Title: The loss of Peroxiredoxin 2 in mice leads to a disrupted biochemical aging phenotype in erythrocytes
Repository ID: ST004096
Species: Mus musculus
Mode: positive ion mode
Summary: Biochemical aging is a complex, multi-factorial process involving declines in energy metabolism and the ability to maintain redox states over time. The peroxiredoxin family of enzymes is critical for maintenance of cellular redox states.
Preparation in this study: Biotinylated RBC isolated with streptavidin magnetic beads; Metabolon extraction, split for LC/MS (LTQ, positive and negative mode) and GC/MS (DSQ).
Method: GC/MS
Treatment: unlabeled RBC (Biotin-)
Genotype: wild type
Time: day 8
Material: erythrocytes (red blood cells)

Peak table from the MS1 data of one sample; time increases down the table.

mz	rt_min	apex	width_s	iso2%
119.4	3.26	9.4e4	4	-
150.2	3.26	6.2e4	1	-
149.1	3.27	1.5e5	2	-
283.1	3.27	8.8e4	2	-
85.6	3.27	5.9e4	2	-
158.1	3.28	1.2e5	1	-
83.1	3.28	9.4e4	1	-
87.1	3.28	8.8e4	3	-
117.1	3.28	2.1e5	2	-
115.1	3.28	1.2e5	2	-
128.1	3.28	7.2e4	2	-
95.8	3.28	6.4e4	3	-
146.1	3.29	1.6e5	2	-
54.0	3.29	6.1e4	2	-
209.1	3.29	1.1e5	7	-
104.0	3.29	6.2e4	2	-
89.1	3.30	2.8e5	2	-
206.6	3.30	2.7e5	1	-
130.9	3.30	8.8e4	3	-
65.7	3.30	6.4e4	2	-
151.1	3.30	6.1e4	2	-
204.2	3.30	1.0e5	2	-
206.2	3.31	1.0e5	1	-
280.2	3.31	5.9e4	4	-
149.4	3.31	6.7e4	2	-
170.2	3.32	1.1e5	3	-
81.1	3.32	7.2e4	2	-
95.4	3.32	7.2e4	1	-
88.0	3.33	7.4e4	1	-
143.2	3.33	2.5e5	2	-
142.4	3.34	6.7e4	3	-
99.1	3.34	2.0e5	1	-
93.2	3.34	8.1e4	1	-
104.1	3.34	7.5e4	1	-
68.6	3.35	1.3e5	1	-
133.2	3.35	1.6e5	2	-
65.5	3.35	1.6e5	2	-
205.9	3.35	9.2e4	2	-
265.2	3.35	6.2e4	1	-
66.9	3.36	1.5e5	1	-
118.8	3.36	7.9e4	2	-
133.0	3.36	2.5e5	2	-
202.2	3.36	1.5e5	1	-
52.1	3.36	1.4e5	1	-
132.3	3.36	1.4e5	1	-
113.0	3.36	1.2e5	2	-
105.0	3.36	6.2e4	1	-
65.0	3.37	8.6e4	2	-
79.0	3.37	8.3e4	3	-
65.0	3.38	6.8e4	1	-
85.1	3.39	2.6e5	2	-
98.0	3.39	6.8e4	4	-
98.5	3.40	9.8e4	2	-
63.0	3.40	6.5e4	3	-
99.2	3.40	2.8e5	2	-
84.2	3.40	1.7e5	3	-
104.1	3.40	1.7e5	1	-
156.2	3.40	1.4e5	2	-
53.2	3.40	1.3e5	2	-
114.0	3.40	1.3e5	1	-
88.1	3.40	1.2e5	1	-
62.1	3.40	7.1e4	2	-
237.1	3.40	6.1e4	1	-
128.1	3.40	1.2e5	2	-
169.7	3.40	7.2e4	2	-
113.2	3.40	6.6e4	2	-
187.6	3.41	2.4e5	4	-
221.1	3.41	6.8e4	4	-
282.5	3.41	6.0e4	2	-
267.2	3.42	1.4e5	1	-
191.1	3.43	1.5e5	9	-
128.3	3.43	1.1e5	2	-
87.1	3.43	1.0e5	1	-
99.2	3.43	8.3e4	1	-
156.2	3.44	1.2e5	1	-
159.6	3.44	8.9e4	2	-
127.8	3.44	8.5e4	2	-
282.0	3.44	8.2e4	4	-
98.2	3.44	6.5e4	1	-
128.5	3.44	1.1e5	2	-
205.6	3.45	6.5e4	2	-
283.1	3.47	7.5e4	1	-
206.3	3.47	9.9e4	2	-
186.7	3.48	7.2e4	2	-
191.2	3.48	2.1e5	2	-
178.0	3.48	6.6e4	1	-
132.0	3.49	2.8e5	1	-
129.2	3.49	2.8e5	2	-
190.2	3.49	2.8e5	1	-
118.1	3.49	1.9e5	1	-
103.1	3.49	1.6e5	1	-
169.7	3.49	1.4e5	1	-
128.5	3.49	1.1e5	1	-
83.2	3.49	1.0e5	1	-
81.1	3.49	7.9e4	1	-
80.3	3.49	7.9e4	1	-
127.6	3.49	7.1e4	1	-
158.2	3.49	2.6e5	1	-
78.8	3.49	8.7e4	2	-
97.0	3.49	8.6e4	1	-
